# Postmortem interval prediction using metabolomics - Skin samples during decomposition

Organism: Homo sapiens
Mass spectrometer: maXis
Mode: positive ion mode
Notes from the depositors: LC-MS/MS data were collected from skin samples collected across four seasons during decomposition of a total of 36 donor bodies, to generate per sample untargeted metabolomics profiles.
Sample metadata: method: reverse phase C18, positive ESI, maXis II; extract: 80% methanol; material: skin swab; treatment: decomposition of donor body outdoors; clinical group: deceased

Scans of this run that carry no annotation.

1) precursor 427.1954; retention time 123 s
# m/e;RelativeIntensity
121.065;7
147.083;8
149.067;7
158.062;8
173.132;7
187.117;15
201.118;10
203.107;21
217.127;7
225.080;29
247.134;31
265.088;15
265.140;100
266.148;26

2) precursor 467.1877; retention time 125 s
# m/e;RelativeIntensity
183.069;9
219.002;7
233.013;10
251.022;7
261.104;9
265.103;9
267.125;9
283.152;9
309.096;9
314.064;7
321.112;11
362.117;7
449.184;11
467.191;100

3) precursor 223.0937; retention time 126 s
# m/e;RelativeIntensity
109.032;3
127.080;3
137.031;4
149.002;5
163.116;7
181.081;4
183.038;4
188.105;5
205.090;7
223.092;100

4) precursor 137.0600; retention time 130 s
# m/e;RelativeIntensity
136.110;23
137.059;100

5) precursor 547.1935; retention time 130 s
# m/e;RelativeIntensity
233.073;13
337.103;100
338.109;19

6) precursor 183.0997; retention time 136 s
# m/e;RelativeIntensity
94.865;7
99.033;8
124.089;7
136.081;7
139.111;7
141.949;8
141.964;8
142.043;6
149.030;8
159.975;13
167.108;7
181.073;6
183.096;100

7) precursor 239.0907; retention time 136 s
# m/e;RelativeIntensity
93.073;8
105.030;8
127.075;9
140.962;8
160.053;8
163.073;47
179.057;9
179.101;8
197.039;7
206.084;11
221.037;7
223.068;13
223.127;13
239.087;100

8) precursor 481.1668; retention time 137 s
# m/e;RelativeIntensity
107.043;6
116.043;8
168.049;8
251.124;100
252.125;35
256.073;8
267.121;12
282.154;6
283.149;8
303.071;7
311.118;7
321.166;7
347.106;9
481.170;100

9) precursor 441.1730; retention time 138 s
# m/e;RelativeIntensity
195.096;5
203.044;5
209.074;6
215.002;6
215.120;6
218.062;5
233.077;12
239.059;6
251.089;6
251.132;12
252.136;10
253.133;7
257.063;6
441.173;100

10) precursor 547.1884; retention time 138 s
# m/e;RelativeIntensity
233.082;17
251.122;5
337.103;100
338.102;26
339.096;4
472.922;4

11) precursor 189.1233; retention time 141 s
# m/e;RelativeIntensity
98.014;13
101.086;8
133.071;10
142.074;13
145.108;5
161.140;6
172.033;8
173.110;6
189.126;100

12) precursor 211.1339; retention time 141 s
# m/e;RelativeIntensity
95.048;27
95.089;9
99.046;10
105.029;61
109.062;9
123.046;9
126.107;10
149.059;100
153.095;23
169.116;21
170.136;11
188.071;11
193.089;13
209.119;10
